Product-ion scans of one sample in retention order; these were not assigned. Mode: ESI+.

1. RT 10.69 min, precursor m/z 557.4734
Masse 557.472, Int. 100
Masse 555.555, Int. 25
Masse 555.524, Int. 19
Masse 555.465, Int. 44
Masse 555.419, Int. 17
Masse 554.529, Int. 26
Masse 450.498, Int. 22
Masse 450.460, Int. 47
Masse 340.301, Int. 18
Masse 304.152, Int. 18

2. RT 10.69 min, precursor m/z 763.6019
Masse 763.604, Int. 100
Masse 744.758, Int. 7
Masse 737.490, Int. 7
Masse 579.381, Int. 7
Masse 577.525, Int. 7
Masse 528.507, Int. 7
Masse 327.080, Int. 9
Masse 310.285, Int. 18
Masse 305.089, Int. 7
Masse 247.102, Int. 9

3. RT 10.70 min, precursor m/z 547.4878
Masse 547.490, Int. 100
Masse 545.480, Int. 79
Masse 544.486, Int. 15
Masse 544.451, Int. 13
Masse 544.262, Int. 9
Masse 544.128, Int. 12
Masse 512.489, Int. 9
Masse 495.504, Int. 13
Masse 411.210, Int. 9
Masse 345.347, Int. 10

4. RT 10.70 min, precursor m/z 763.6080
Masse 763.603, Int. 100
Masse 706.497, Int. 10
Masse 577.519, Int. 9
Masse 476.517, Int. 9
Masse 453.219, Int. 10
Masse 427.282, Int. 11
Masse 346.153, Int. 11
Masse 309.271, Int. 10
Masse 308.298, Int. 16
Masse 283.265, Int. 20

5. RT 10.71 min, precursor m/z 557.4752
Masse 557.483, Int. 100
Masse 555.466, Int. 50
Masse 540.552, Int. 19
Masse 507.488, Int. 22
Masse 474.434, Int. 18
Masse 433.357, Int. 18
Masse 368.392, Int. 23
Masse 355.079, Int. 18
Masse 325.286, Int. 16
Masse 221.226, Int. 22

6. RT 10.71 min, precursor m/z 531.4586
Masse 531.455, Int. 100
Masse 529.514, Int. 21
Masse 529.454, Int. 19
Masse 483.502, Int. 22
Masse 481.482, Int. 22
Masse 439.418, Int. 18
Masse 270.307, Int. 17
Masse 261.265, Int. 20
Masse 205.200, Int. 22
Masse 167.986, Int. 18

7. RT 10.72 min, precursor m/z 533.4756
Masse 533.474, Int. 27
Masse 531.460, Int. 15
Masse 416.040, Int. 7
Masse 415.040, Int. 30
Masse 359.026, Int. 9
Masse 344.977, Int. 25
Masse 300.067, Int. 14
Masse 299.063, Int. 100
Masse 281.053, Int. 41
Masse 239.093, Int. 14

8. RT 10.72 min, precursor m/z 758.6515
Masse 756.560, Int. 13
Masse 755.509, Int. 22
Masse 355.076, Int. 14
Masse 310.286, Int. 9
Masse 309.278, Int. 83
Masse 299.059, Int. 10
Masse 286.013, Int. 12
Masse 284.269, Int. 27
Masse 283.261, Int. 100
Masse 189.076, Int. 9

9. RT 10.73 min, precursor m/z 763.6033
Masse 763.601, Int. 100
Masse 705.502, Int. 17
Masse 580.379, Int. 13
Masse 453.214, Int. 10
Masse 309.274, Int. 13
Masse 301.057, Int. 12
Masse 299.059, Int. 14
Masse 225.043, Int. 9
Masse 223.076, Int. 9
Masse 223.065, Int. 9

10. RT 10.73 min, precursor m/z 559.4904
Masse 559.484, Int. 66
Masse 557.468, Int. 100
Masse 556.534, Int. 17
Masse 556.480, Int. 29
Masse 544.386, Int. 14
Masse 491.406, Int. 13
Masse 289.163, Int. 15
Masse 286.253, Int. 14
Masse 265.190, Int. 11
Masse 218.200, Int. 13

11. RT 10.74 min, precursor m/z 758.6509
Masse 756.538, Int. 21
Masse 755.500, Int. 22
Masse 671.260, Int. 26
Masse 463.045, Int. 24
Masse 371.098, Int. 32
Masse 311.285, Int. 30
Masse 310.282, Int. 26
Masse 309.278, Int. 100
Masse 283.267, Int. 45
Masse 226.042, Int. 23

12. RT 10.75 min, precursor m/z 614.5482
Masse 614.553, Int. 88
Masse 612.556, Int. 20
Masse 446.379, Int. 23
Masse 364.364, Int. 27
Masse 362.339, Int. 56
Masse 336.328, Int. 50
Masse 332.294, Int. 56
Masse 311.317, Int. 27
Masse 310.307, Int. 100
Masse 309.286, Int. 23

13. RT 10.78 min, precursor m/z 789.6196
Masse 789.618, Int. 100
Masse 787.559, Int. 13
Masse 787.491, Int. 9
Masse 733.534, Int. 9
Masse 632.576, Int. 10
Masse 608.542, Int. 10
Masse 603.528, Int. 16
Masse 508.340, Int. 9
Masse 505.321, Int. 10
Masse 372.251, Int. 11

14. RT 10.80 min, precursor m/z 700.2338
Masse 371.101, Int. 15
Masse 360.029, Int. 16
Masse 359.028, Int. 52
Masse 357.067, Int. 18
Masse 356.071, Int. 44
Masse 355.071, Int. 100
Masse 300.063, Int. 20
Masse 299.062, Int. 48
Masse 285.009, Int. 27
Masse 223.064, Int. 22

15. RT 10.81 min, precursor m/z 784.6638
Masse 782.189, Int. 9
Masse 762.684, Int. 7
Masse 707.401, Int. 8
Masse 605.371, Int. 8
Masse 526.493, Int. 7
Masse 310.283, Int. 51
Masse 309.280, Int. 100
Masse 281.061, Int. 7
Masse 242.203, Int. 7
Masse 195.000, Int. 8

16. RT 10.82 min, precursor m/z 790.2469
Masse 429.086, Int. 36
Masse 360.030, Int. 33
Masse 359.027, Int. 63
Masse 357.064, Int. 21
Masse 356.070, Int. 25
Masse 355.071, Int. 100
Masse 299.061, Int. 61
Masse 285.008, Int. 36
Masse 237.079, Int. 65
Masse 225.044, Int. 22

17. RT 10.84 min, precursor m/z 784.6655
Masse 781.448, Int. 4
Masse 647.335, Int. 5
Masse 495.203, Int. 4
Masse 493.411, Int. 4
Masse 355.062, Int. 6
Masse 310.280, Int. 18
Masse 309.278, Int. 100
Masse 238.013, Int. 6
Masse 232.213, Int. 6
Masse 173.143, Int. 6

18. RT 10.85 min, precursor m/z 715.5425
Masse 713.539, Int. 10
Masse 713.466, Int. 100
Masse 646.482, Int. 8
Masse 433.224, Int. 7
Masse 319.350, Int. 8
Masse 309.284, Int. 10
Masse 265.123, Int. 6
Masse 242.200, Int. 7
Masse 225.092, Int. 7
Masse 195.078, Int. 6

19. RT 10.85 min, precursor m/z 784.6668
Masse 411.365, Int. 7
Masse 378.290, Int. 5
Masse 359.044, Int. 7
Masse 355.070, Int. 23
Masse 311.300, Int. 5
Masse 310.276, Int. 15
Masse 309.279, Int. 100
Masse 308.295, Int. 5
Masse 261.258, Int. 7
Masse 256.210, Int. 8

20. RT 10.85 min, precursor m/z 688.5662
Masse 684.862, Int. 24
Masse 579.350, Int. 84
Masse 566.350, Int. 23
Masse 565.345, Int. 82
Masse 453.218, Int. 57
Masse 439.203, Int. 44
Masse 385.332, Int. 62
Masse 384.329, Int. 100
Masse 327.078, Int. 52
Masse 283.267, Int. 30

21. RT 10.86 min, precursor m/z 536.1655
Masse 534.483, Int. 47
Masse 533.547, Int. 18
Masse 533.478, Int. 100
Masse 359.029, Int. 24
Masse 310.117, Int. 15
Masse 300.059, Int. 25
Masse 299.302, Int. 25
Masse 299.057, Int. 65
Masse 282.279, Int. 24
Masse 281.296, Int. 15

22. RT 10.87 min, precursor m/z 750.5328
Masse 733.529, Int. 36
Masse 711.385, Int. 26
Masse 710.401, Int. 43
Masse 709.382, Int. 96
Masse 692.487, Int. 38
Masse 691.488, Int. 100
Masse 580.354, Int. 15
Masse 579.367, Int. 22
Masse 565.341, Int. 72
Masse 453.222, Int. 17

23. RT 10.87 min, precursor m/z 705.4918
Masse 692.489, Int. 47
Masse 691.484, Int. 100
Masse 579.359, Int. 47
Masse 565.341, Int. 85
Masse 453.219, Int. 47
Masse 448.234, Int. 31
Masse 439.206, Int. 23
Masse 357.068, Int. 20
Masse 327.079, Int. 28
Masse 285.015, Int. 22

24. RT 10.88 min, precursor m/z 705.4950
Masse 705.497, Int. 18
Masse 692.488, Int. 20
Masse 691.478, Int. 100
Masse 580.360, Int. 13
Masse 579.358, Int. 33
Masse 565.341, Int. 35
Masse 453.218, Int. 13
Masse 449.238, Int. 9
Masse 448.235, Int. 8
Masse 355.072, Int. 18

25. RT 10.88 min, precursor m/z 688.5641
Masse 579.353, Int. 39
Masse 566.353, Int. 21
Masse 565.344, Int. 100
Masse 453.219, Int. 81
Masse 439.220, Int. 14
Masse 385.332, Int. 20
Masse 384.327, Int. 79
Masse 327.073, Int. 34
Masse 259.246, Int. 15
Masse 203.180, Int. 12

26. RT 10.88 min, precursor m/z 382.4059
Masse 382.402, Int. 100
Masse 343.037, Int. 8
Masse 260.202, Int. 10
Masse 256.148, Int. 10
Masse 225.041, Int. 5
Masse 195.076, Int. 12
Masse 174.004, Int. 13

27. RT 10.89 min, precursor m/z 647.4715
Masse 591.399, Int. 18
Masse 441.295, Int. 69
Masse 403.233, Int. 26
Masse 364.348, Int. 43
Masse 363.348, Int. 41
Masse 362.344, Int. 100
Masse 347.179, Int. 26
Masse 283.271, Int. 17
Masse 215.175, Int. 16
Masse 199.126, Int. 18

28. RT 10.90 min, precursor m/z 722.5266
Masse 720.585, Int. 22
Masse 719.576, Int. 44
Masse 706.500, Int. 28
Masse 705.496, Int. 100
Masse 703.492, Int. 19
Masse 579.358, Int. 41
Masse 537.484, Int. 32
Masse 453.212, Int. 23
Masse 269.247, Int. 11
Masse 225.167, Int. 12

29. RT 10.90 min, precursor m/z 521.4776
Masse 521.478, Int. 100
Masse 519.452, Int. 37
Masse 518.466, Int. 49
Masse 343.319, Int. 24
Masse 336.332, Int. 27
Masse 277.279, Int. 21
Masse 247.109, Int. 30
Masse 199.961, Int. 22
Masse 187.116, Int. 29
Masse 182.004, Int. 25

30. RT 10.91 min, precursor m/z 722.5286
Masse 720.576, Int. 36
Masse 719.579, Int. 27
Masse 706.514, Int. 30
Masse 705.501, Int. 63
Masse 703.483, Int. 20
Masse 580.375, Int. 24
Masse 579.364, Int. 100
Masse 549.477, Int. 14
Masse 453.224, Int. 19
Masse 327.276, Int. 15

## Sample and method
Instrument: maXis
Run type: blank
Method: C18 reversed phase, ESI, maXis Q-TOF
Data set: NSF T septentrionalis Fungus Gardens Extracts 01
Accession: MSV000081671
